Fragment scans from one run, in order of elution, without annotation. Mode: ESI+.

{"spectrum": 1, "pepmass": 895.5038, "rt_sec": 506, "mass_to_charge": [696.412,697.421,469.273,823.519,893.563,552.319,826.531,553.337,290.092,145.105,404.349,158.962,351.283,824.529,226.954,434.146,514.122,384.214,207.203,474.316,596.361,468.282,694.445,221.094,428.227,762.739,400.275,446.281], "abundance": [999,564,500,461,370,293,280,263,258,250,241,232,232,232,224,215,215,211,207,207,207,198,198,194,190,190,185,185]}

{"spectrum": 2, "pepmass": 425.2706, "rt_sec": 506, "mass_to_charge": [387.290,247.138,347.294,359.663,221.132,241.142,260.067,273.249,394.204,118.975,254.203,273.226,325.239,368.290,95.087,171.141,188.105,191.173,113.101,288.911,84.095,384.192], "abundance": [999,780,780,725,684,684,684,684,671,657,644,616,616,602,589,548,548,548,534,520,493,493]}

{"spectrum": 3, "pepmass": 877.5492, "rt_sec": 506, "mass_to_charge": [703.001,508.355,317.234,578.924,356.189,204.127,481.283,760.461,267.114,474.305,435.196,394.168,511.131,243.052,602.749,226.954,240.984,355.948,695.064,267.212,314.007,348.143,351.263,457.292,536.293,610.461,367.252,504.264], "abundance": [999,982,898,864,847,830,830,830,796,796,779,762,745,728,728,711,711,711,711,694,694,694,694,694,694,694,678,678]}

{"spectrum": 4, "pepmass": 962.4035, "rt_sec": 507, "mass_to_charge": [226.952,958.482,946.464,648.229,200.100,900.442,216.108,896.554,336.246,606.271,869.804,944.435,366.288,350.251,387.252,576.380,679.449,826.377,831.366,960.651,277.157,551.278,675.276,724.329,863.360,247.163,408.199,918.438], "abundance": [999,999,928,857,843,843,799,757,728,728,728,728,714,685,685,685,643,643,643,643,628,628,628,628,614,600,600,600]}

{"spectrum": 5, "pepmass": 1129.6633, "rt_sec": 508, "mass_to_charge": [576.347,577.357,578.362,581.364,269.209,350.272,852.901,1124.435,1125.536,226.953,565.930,575.387,752.423,352.175,149.074,579.350,674.898,428.902,817.235,177.071,310.082,354.172,390.260,762.323,794.403,424.907,559.361,576.280], "abundance": [999,426,174,100,66,66,66,66,61,60,60,60,60,59,57,57,57,56,56,55,55,55,53,53,53,52,52,52]}

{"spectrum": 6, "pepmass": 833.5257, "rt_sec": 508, "mass_to_charge": [226.950,791.820,464.266,515.111,346.220,390.276,228.095,140.074,339.286,350.274,362.926,516.367,589.228,763.520,257.044,353.221,409.224,435.279,472.291,304.124,366.262,183.126,241.133,294.938,389.260,425.280,830.839,270.975], "abundance": [999,896,852,837,822,779,764,661,661,661,661,661,647,647,632,632,632,632,632,617,617,602,602,602,602,602,602,587]}

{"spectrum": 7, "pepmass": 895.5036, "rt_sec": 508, "mass_to_charge": [696.424,552.324,384.225,596.357,824.524,697.420,825.531,823.522,367.264,469.276,734.334,366.266,528.298,821.398,336.315,470.283,648.361,390.257,451.283,306.115,389.229,142.087,257.877,505.301,698.457,245.200,334.322,338.863], "abundance": [999,446,381,381,362,320,282,267,252,252,252,244,225,210,202,194,194,191,191,187,183,179,179,179,179,175,175,175]}

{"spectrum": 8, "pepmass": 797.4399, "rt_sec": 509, "mass_to_charge": [761.496,763.487,762.495,764.502,725.517,555.298,440.211,558.867,158.966,250.125,630.412,390.267,573.399,630.477,362.305,484.358,624.385,726.596,787.800,795.491,211.062,392.945,775.352,155.050,216.069,221.156,482.205,573.209], "abundance": [999,685,351,198,114,113,91,88,87,85,82,80,78,78,77,75,75,75,75,75,73,73,73,72,72,72,72,72]}

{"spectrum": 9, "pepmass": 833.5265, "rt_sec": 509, "mass_to_charge": [518.299,830.606,450.143,831.474,147.123,375.260,618.360,372.260,516.856,518.345,830.529,111.119,348.251,430.924,466.274,791.288,498.824,165.164,543.232,601.214,697.979,478.215,830.359,351.153,382.825,459.170,519.314,650.425], "abundance": [999,942,771,771,728,728,728,700,671,671,671,656,656,656,656,656,642,628,628,628,628,600,600,585,585,585,585,585]}

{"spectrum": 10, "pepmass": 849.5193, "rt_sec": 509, "mass_to_charge": [186.159,250.108,158.962,360.210,847.464,259.134,533.188,758.543,530.335,425.198,562.381,242.925,534.126,185.147,193.159,537.903,362.938,389.243,517.358,532.362,185.189,363.935,197.136,217.116,304.992,305.173,847.720,405.306], "abundance": [999,847,716,695,651,641,641,619,608,554,554,532,532,521,521,521,510,510,510,510,500,500,489,489,489,489,489,478]}

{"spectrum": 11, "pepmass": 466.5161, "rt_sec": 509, "mass_to_charge": [423.238,166.083,187.116,332.949,406.729,309.099,375.264,242.281,385.304,327.212,421.780,128.961,445.374,464.298,425.256,463.334,464.377,397.157,216.176,402.268,432.349,424.968,211.168,427.379,449.373], "abundance": [999,898,822,721,683,658,620,594,582,557,544,531,531,531,518,518,518,506,481,481,481,468,455,442,442]}

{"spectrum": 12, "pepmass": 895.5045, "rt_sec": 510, "mass_to_charge": [892.550,696.417,823.526,824.540,892.592,732.319,517.770,725.830,833.542,893.195,848.920,698.445,310.917,599.560,380.093,553.342,596.374,335.684,435.300,362.930,467.371,469.268,892.497,366.209,883.970,383.140,475.335,571.376], "abundance": [999,821,782,663,633,613,574,564,554,554,544,534,514,514,504,504,504,485,485,475,475,475,475,455,455,445,445,445]}

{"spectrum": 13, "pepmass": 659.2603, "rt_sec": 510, "mass_to_charge": [339.287,340.291,656.397,501.810,402.220,516.284,306.170,350.289,341.296,498.305,657.381,221.917,434.321,492.265,520.326,281.186,167.151,400.295,136.111,293.242,596.368,166.085,337.350,345.162,406.254,529.763,558.359,640.302], "abundance": [999,248,63,62,59,58,55,53,50,50,50,49,49,47,47,46,45,45,44,44,44,43,43,43,43,43,43,43]}

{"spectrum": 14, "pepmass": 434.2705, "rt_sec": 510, "mass_to_charge": [431.266,352.287,393.285,130.057,144.093,207.129,95.085,258.161,313.198,164.069,149.021,375.262,432.262,350.270,267.264,181.115,403.750,399.321,374.273,163.097,370.328,432.183,431.371,432.307,432.368,415.245], "abundance": [999,901,844,704,675,675,662,662,647,633,605,605,605,591,563,549,535,521,507,493,493,493,450,450,408,380]}

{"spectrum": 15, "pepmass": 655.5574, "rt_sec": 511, "mass_to_charge": [339.288,340.290,637.299,653.380,638.307,581.232,418.249,582.254,374.266,337.024,376.255,593.320,237.106,339.809,250.134,276.151,529.753,287.139,295.109,639.325,206.079,311.215,334.184,142.083,243.946,247.167,340.241,366.252], "abundance": [999,223,146,116,62,56,54,54,42,41,39,34,32,32,31,30,30,29,28,28,28,28,28,27,27,27,27,27]}

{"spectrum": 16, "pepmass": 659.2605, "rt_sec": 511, "mass_to_charge": [339.285,340.292,341.296,656.354,390.251,366.262,432.234,216.928,350.268,130.161,391.175,306.868,182.155,492.292,390.288,107.967,166.085,303.933,372.180,531.352,577.298,639.283,173.002,320.133,353.944,354.172,165.087,293.212], "abundance": [999,415,95,91,89,83,67,66,66,65,62,61,60,60,58,57,57,56,56,56,56,56,55,55,55,55,53,53]}

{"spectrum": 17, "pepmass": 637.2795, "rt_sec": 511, "mass_to_charge": [337.022,393.087,581.243,582.240,394.087,525.176,194.081,498.926,141.074,189.167,285.116,618.288,620.457,164.018,294.146,470.122,459.755,175.133,295.120,226.949,431.155,133.099,239.049,241.049,333.206,375.260,390.264,284.116], "abundance": [999,451,388,284,235,185,135,126,124,124,124,124,122,120,120,117,115,108,108,104,104,102,102,102,102,99,99,97]}

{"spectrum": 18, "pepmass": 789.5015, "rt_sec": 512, "mass_to_charge": [471.345,787.507,475.322,399.217,404.257,491.767,493.188,503.320,250.109,754.952,390.276,421.232,651.917,301.158,674.263,710.502,765.325,226.951,431.258,435.290,232.084,428.931,180.075,446.361,472.350,744.260,769.453,301.210], "abundance": [999,952,714,609,495,495,495,495,466,466,457,457,457,447,447,447,447,438,438,438,428,428,419,419,419,419,419,409]}

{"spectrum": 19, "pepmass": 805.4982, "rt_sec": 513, "mass_to_charge": [803.473,306.136,283.958,757.803,801.599,607.781,803.358,394.110,420.269,243.946,176.037,363.829,404.240,770.860,280.156,167.012,434.221,738.858,803.589,474.316,327.230,406.264,434.286,566.880,120.071,161.098,226.945,430.903], "abundance": [999,797,706,676,636,626,595,535,515,504,494,494,494,494,484,474,474,474,474,464,454,454,454,454,444,444,444,444]}

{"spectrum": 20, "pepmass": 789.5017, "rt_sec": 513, "mass_to_charge": [226.952,306.130,142.085,243.940,787.493,405.247,471.215,450.304,527.082,229.823,250.108,350.274,402.216,406.256,430.903,223.110,419.279,445.852,150.133,330.170,583.873,207.143,421.306,455.308,454.260,471.336,145.107,182.077], "abundance": [999,999,873,850,793,758,643,609,609,597,574,563,563,563,563,551,551,551,540,540,540,517,517,505,494,494,483,483]}

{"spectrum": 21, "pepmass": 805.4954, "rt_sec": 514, "mass_to_charge": [226.951,803.482,394.208,200.097,777.408,444.270,801.574,801.995,354.269,487.316,552.437,265.968,337.259,186.156,335.225,393.227,406.259,423.223,802.569,602.862,608.369,407.260,633.342,235.204,306.143,332.252,376.245,403.909], "abundance": [999,868,636,595,585,575,575,575,555,525,515,495,484,474,474,474,474,474,474,464,464,454,454,444,444,444,444,444]}

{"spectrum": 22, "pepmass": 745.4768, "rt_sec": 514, "mass_to_charge": [743.496,226.950,445.843,310.288,142.081,329.216,521.106,153.052,230.070,144.108,435.287,301.202,366.288,391.294,680.849,663.811,222.107,294.251,412.204,742.406,228.121,238.118,273.200,391.853,723.488,487.790,539.884,164.058], "abundance": [999,728,653,579,523,523,495,476,476,467,467,448,439,429,429,420,411,411,411,411,401,401,401,401,401,392,392,383]}

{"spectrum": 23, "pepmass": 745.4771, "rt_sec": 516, "mass_to_charge": [743.482,144.102,350.273,687.724,742.450,287.209,217.124,473.350,608.904,183.120,336.282,435.333,731.553,142.089,355.899,540.864,741.533,599.315,376.253,574.299,731.376,490.285,265.955,266.201,337.852,371.258,391.255,551.876], "abundance": [999,545,527,398,392,362,355,355,355,343,331,331,331,325,312,312,312,306,300,300,300,288,282,282,282,282,276,276]}

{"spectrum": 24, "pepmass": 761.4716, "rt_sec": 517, "mass_to_charge": [185.157,226.954,759.469,301.209,758.495,757.949,330.151,676.288,602.470,701.514,166.082,485.893,758.540,99.080,288.941,547.184,350.258,390.264,453.326,179.139,250.115,294.941,457.368,673.818,146.067,408.170,315.147,317.234], "abundance": [999,927,807,674,662,638,626,626,602,590,578,578,578,566,566,566,554,554,554,542,542,542,542,542,530,530,518,518]}

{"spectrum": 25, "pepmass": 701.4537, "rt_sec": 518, "mass_to_charge": [226.950,430.910,699.388,633.307,154.090,155.079,253.094,362.931,421.142,636.851,250.115,631.420,336.254,435.245,698.492,431.282,463.109,699.469,495.231,571.832,193.067,382.264,388.246,699.429,245.078,536.293,633.131,434.314], "abundance": [999,682,682,564,524,504,504,504,504,504,485,475,455,455,455,435,435,435,425,425,415,415,415,415,406,406,406,396]}

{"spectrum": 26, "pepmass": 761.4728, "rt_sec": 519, "mass_to_charge": [185.159,759.495,226.950,362.236,288.923,758.468,757.828,149.059,417.304,343.208,375.258,757.927,758.552,759.432,306.146,391.254,531.351,336.263,186.158,654.819,488.312,366.261,471.330,759.541,156.990,419.307,757.550,434.286], "abundance": [999,979,689,544,448,441,434,386,386,379,379,379,379,372,365,365,365,358,345,338,331,324,324,324,317,317,317,310]}

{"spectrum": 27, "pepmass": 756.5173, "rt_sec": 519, "mass_to_charge": [185.153,186.161,372.251,306.132,404.233,111.047,198.114,390.257,226.952,244.147,753.486,385.214,413.262,449.295,546.034,293.228,321.279,528.914,189.118,355.205,408.254,564.279,565.278,754.544,321.097,558.398,559.929,608.844], "abundance": [999,493,378,295,281,253,249,239,235,235,230,226,226,226,221,216,216,212,207,207,207,207,207,207,203,203,203,203]}

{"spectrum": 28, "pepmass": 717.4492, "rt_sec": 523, "mass_to_charge": [350.269,715.449,373.262,406.243,366.269,715.471,390.228,185.153,179.136,451.258,366.238,151.151,193.164,357.199,361.253,376.253,545.696,701.519,279.270,595.201,324.246,359.255,603.418,329.263,375.236,462.330,502.344,186.153], "abundance": [999,906,767,755,709,709,674,662,650,650,627,616,604,604,581,581,581,581,569,569,557,557,557,546,546,546,546,534]}

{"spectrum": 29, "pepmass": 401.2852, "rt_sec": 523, "mass_to_charge": [399.324,191.105,173.098,192.116,381.314,201.134,399.207,158.077,331.215,170.080,339.100,131.091,191.143,336.183,177.047,295.929,383.326,395.239,174.089,213.138,353.666,145.101,321.312,382.260,241.160,357.150,339.236,142.089], "abundance": [999,970,876,389,331,274,266,225,221,213,201,196,196,196,188,180,180,176,172,172,172,168,168,168,164,160,156,151]}

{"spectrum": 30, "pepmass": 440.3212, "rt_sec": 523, "mass_to_charge": [380.316,144.103,437.231,381.326,401.302,237.223,111.117,306.291,266.175,371.247,141.951,438.235,402.311,135.119,212.131,298.254,239.181,261.139,397.318,255.244,137.132,169.106,177.176,419.310,333.217,421.350,311.309,357.139], "abundance": [999,178,143,85,79,75,70,67,63,62,60,60,59,58,58,57,56,52,52,51,50,50,50,50,49,49,48,47]}

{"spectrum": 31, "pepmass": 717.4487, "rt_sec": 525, "mass_to_charge": [339.326,340.333,447.902,376.248,303.311,382.256,322.321,350.266,304.328,237.240,113.061,257.133,124.087,342.371,262.140,374.219,538.281,705.451,390.286,715.461,167.146,149.135,175.075,434.287,120.062,713.540,213.186,224.208], "abundance": [999,501,352,303,266,262,258,258,247,225,217,217,213,213,210,202,195,195,191,191,187,183,183,183,180,180,176,176]}

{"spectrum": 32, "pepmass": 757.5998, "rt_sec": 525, "mass_to_charge": [401.300,402.303,406.257,376.246,403.303,558.396,404.240,165.176,274.167,755.666,369.218,755.456,226.957,227.122,356.080,402.198,447.281,116.068,350.264,573.422,230.151,404.298,735.568,574.352,370.175,247.148,299.165,388.231], "abundance": [999,288,121,81,53,47,46,37,37,37,36,34,34,34,34,34,34,32,32,32,32,32,32,31,30,29,29,29]}

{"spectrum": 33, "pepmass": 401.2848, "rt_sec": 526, "mass_to_charge": [399.209,399.328,381.316,366.262,380.225,381.205,173.096,191.135,265.971,295.194,383.270,221.218,224.113,191.106,313.211,289.148,331.208,182.166,339.332,372.218,214.144,382.324,144.979,196.157,199.076,273.177,333.253,113.093], "abundance": [999,849,336,287,283,278,274,252,252,239,239,234,234,230,230,225,225,221,217,212,203,203,199,199,199,199,195,190]}

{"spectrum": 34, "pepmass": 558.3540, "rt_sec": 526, "mass_to_charge": [388.246,390.263,361.271,556.363,166.084,389.246,362.278,250.106,406.260,176.066,193.131,378.199,253.092,223.113,308.179,167.084,221.109,408.798,351.284,422.282,224.067,366.263,294.951,348.255,390.299,147.067,360.212,205.117], "abundance": [999,522,477,388,378,358,343,328,328,318,313,313,293,273,264,254,254,254,249,249,244,244,239,239,239,234,234,229]}

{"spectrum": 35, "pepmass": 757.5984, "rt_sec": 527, "mass_to_charge": [401.301,402.305,755.498,406.253,376.246,166.080,754.498,755.445,527.383,226.956,350.262,432.267,144.110,301.182,333.319,555.279,404.254,221.106,401.228,364.239,159.966,500.300,436.288,558.396,710.199,292.119,286.950,381.263], "abundance": [999,430,186,174,133,124,114,105,89,88,82,82,77,76,75,75,73,70,70,69,68,68,65,65,65,64,62,61]}

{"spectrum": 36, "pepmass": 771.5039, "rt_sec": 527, "mass_to_charge": [727.547,391.270,769.500,390.267,402.303,616.294,413.117,498.905,128.947,336.247,367.279,402.224,512.820,324.074,435.276,90.979,374.267,769.391,125.122,404.249,513.130,734.430,166.088,330.134,718.446,728.603,133.080,144.107], "abundance": [999,779,692,574,566,527,449,440,417,409,409,409,401,393,393,386,386,386,378,378,378,378,362,362,362,362,346,346]}

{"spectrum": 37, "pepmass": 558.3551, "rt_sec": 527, "mass_to_charge": [388.246,389.250,556.355,377.212,390.261,301.214,166.098,417.304,194.075,339.335,350.257,405.249,554.889,392.270,221.106,514.704,220.099,356.921,435.245,508.781,545.384,253.154,306.978,97.107,354.924,151.131,366.259,471.378], "abundance": [999,262,253,217,206,182,167,167,162,156,156,156,156,153,150,147,144,141,141,141,141,138,138,135,135,132,132,129]}

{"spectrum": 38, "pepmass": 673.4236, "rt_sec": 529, "mass_to_charge": [671.399,670.389,226.948,390.264,350.277,515.354,306.125,390.413,222.118,652.307,129.071,585.288,529.285,545.946,658.699,202.012,401.302,671.500,407.253,210.163,461.244,570.324,256.100,398.191,400.201,481.243,136.111,187.153], "abundance": [999,963,880,708,636,554,518,518,490,490,481,481,472,472,463,454,454,454,445,436,436,436,427,418,418,418,409,409]}

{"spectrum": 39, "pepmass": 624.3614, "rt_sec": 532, "mass_to_charge": [622.376,621.424,219.098,166.090,410.182,587.518,470.216,190.132,264.933,387.260,220.095,135.045,221.101,513.332,205.128,263.133,513.282,621.352,109.104,307.861,393.855,448.257,488.346,217.159,271.099,303.130,383.205,620.841], "abundance": [999,904,890,767,739,739,726,712,712,712,698,685,685,685,671,671,671,671,643,643,643,630,630,616,616,616,616,616]}

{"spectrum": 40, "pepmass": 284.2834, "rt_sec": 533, "mass_to_charge": [282.749,123.045,142.956,148.005,142.091,248.243,282.288,191.181,227.143,260.095,109.098,225.754,241.015,254.209,130.118,102.089,282.227,169.148,267.270,98.957,156.139,100.075,210.218,240.234,244.232,247.248], "abundance": [999,926,926,908,854,854,854,799,781,781,763,763,726,726,708,690,690,672,672,654,654,635,635,635,635,635]}

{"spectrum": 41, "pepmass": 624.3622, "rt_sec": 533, "mass_to_charge": [366.264,260.124,350.263,622.369,378.233,158.967,289.120,311.299,352.900,193.077,174.996,215.086,335.239,386.226,246.107,330.152,281.947,288.924,374.262,604.381,273.124,383.245,553.302,226.083,247.122,407.271,427.297,248.196], "abundance": [999,966,900,801,625,593,593,593,582,560,538,538,538,527,516,516,505,505,505,505,494,494,494,461,461,461,461,450]}

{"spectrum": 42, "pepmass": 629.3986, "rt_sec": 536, "mass_to_charge": [492.880,424.897,222.113,471.282,375.250,595.912,491.937,375.195,554.409,306.164,288.922,142.087,400.714,458.332,218.108,395.320,336.257,390.262,116.064,177.113,425.913,410.147,602.452,230.206,250.112,303.126,306.126,544.253], "abundance": [999,894,854,775,723,723,710,683,683,657,644,631,631,631,618,618,605,605,592,592,592,565,565,552,552,552,552,552]}

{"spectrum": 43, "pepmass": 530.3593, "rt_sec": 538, "mass_to_charge": [360.251,302.182,361.255,492.287,217.113,141.052,193.084,344.220,465.222,250.110,304.176,193.122,485.237,265.968,527.352,226.951,122.048,362.261,164.071,489.357,177.161,449.299,487.373,371.171,513.338,295.981,399.269,274.191], "abundance": [999,400,400,329,286,281,275,270,270,265,259,254,254,249,243,238,232,232,227,227,221,221,221,216,216,211,211,205]}

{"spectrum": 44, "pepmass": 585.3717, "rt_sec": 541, "mass_to_charge": [226.952,447.277,358.250,350.255,311.924,518.842,310.148,521.329,473.839,306.143,562.847,204.093,213.112,272.155,276.207,243.937,568.440,582.370,138.098,335.010,344.987,427.946,288.884,392.231,520.974,351.261,583.864,455.320], "abundance": [999,791,765,675,662,662,636,610,597,584,584,571,571,545,545,519,519,519,493,493,493,493,480,480,480,467,467,454]}

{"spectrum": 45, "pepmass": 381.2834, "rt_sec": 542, "mass_to_charge": [379.195,144.102,366.270,107.969,357.271,279.131,158.969,379.666,126.090,379.720,239.206,379.165,355.926,378.280,159.115,311.200,338.310,105.028,125.022,315.006,284.149,379.277,234.158,158.086,342.247,226.957,337.169,189.088], "abundance": [999,726,686,575,555,545,515,515,504,504,494,494,484,484,474,474,474,464,464,464,454,454,444,434,434,424,424,414]}

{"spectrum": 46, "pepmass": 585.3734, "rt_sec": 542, "mass_to_charge": [226.130,583.333,373.262,254.076,428.264,533.339,222.113,369.210,226.951,459.317,228.985,427.270,476.320,336.253,392.168,517.140,243.210,197.049,394.330,425.300,245.081,517.420,582.462,107.966,350.263,372.248,393.284,295.115], "abundance": [999,982,929,859,859,841,824,807,789,789,771,771,771,736,736,736,719,701,701,701,684,684,684,666,666,666,666,649]}

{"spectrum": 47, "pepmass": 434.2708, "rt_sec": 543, "mass_to_charge": [397.362,295.290,374.272,163.964,400.355,139.152,432.747,112.075,210.154,353.277,415.340,105.881,277.220,323.176,415.258,299.975,286.017,220.202,237.121,294.982,370.018,374.344,402.244,150.023,226.951,267.228,398.351,188.993], "abundance": [999,905,858,842,796,765,702,671,671,671,671,655,624,624,624,608,593,577,577,577,577,577,577,562,562,562,562,546]}

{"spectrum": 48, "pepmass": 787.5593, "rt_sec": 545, "mass_to_charge": [785.546,388.239,306.126,376.243,226.956,785.497,211.153,216.102,319.151,142.091,390.217,261.130,336.253,509.253,749.109,785.640,786.019,307.136,462.249,717.374,783.555,288.918,382.836,318.132,350.270,381.310,105.069,216.922], "abundance": [999,939,818,808,656,626,616,596,575,565,565,545,515,495,495,495,484,474,474,474,474,464,464,454,454,454,444,444]}

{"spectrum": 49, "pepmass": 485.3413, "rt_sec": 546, "mass_to_charge": [217.154,443.268,462.763,353.206,476.246,436.434,163.079,372.913,482.263,395.216,181.155,346.223,390.259,353.292,419.213,452.815,482.533,129.054,316.187,424.189,465.377,419.306,467.349,336.242,344.209,264.924,300.268,477.263], "abundance": [999,927,871,856,827,785,742,713,713,699,685,657,657,642,642,642,628,614,614,614,614,599,599,571,571,557,557,557]}

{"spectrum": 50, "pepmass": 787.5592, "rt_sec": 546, "mass_to_charge": [306.136,785.526,226.953,434.280,362.919,304.964,441.249,107.969,222.101,317.249,420.289,620.476,720.463,647.368,346.238,784.174,334.180,403.254,601.263,419.124,428.272,332.176,391.255,501.213,564.412,164.071,417.752,523.603], "abundance": [999,770,761,614,568,541,541,532,514,468,468,459,459,449,440,431,422,422,422,413,413,403,403,403,403,394,394,394]}

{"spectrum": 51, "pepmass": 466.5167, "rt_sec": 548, "mass_to_charge": [226.143,463.779,446.367,343.339,427.347,109.102,216.155,242.286,445.370,385.356,114.051,205.123,139.034,163.923,352.813,401.305,464.299,226.957,350.272,107.087,123.118,195.104,285.193,447.402,142.075,243.285,256.175,430.377], "abundance": [999,702,565,521,478,420,413,398,391,384,376,376,369,369,369,362,355,348,348,340,340,340,340,340,333,326,326,326]}

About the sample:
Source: Cyanobacteria
Acquired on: maXis
Preparation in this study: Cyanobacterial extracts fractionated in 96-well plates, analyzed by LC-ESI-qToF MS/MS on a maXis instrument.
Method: LC-ESI-qToF MS/MS, maXis
Project: Cyanobacteria
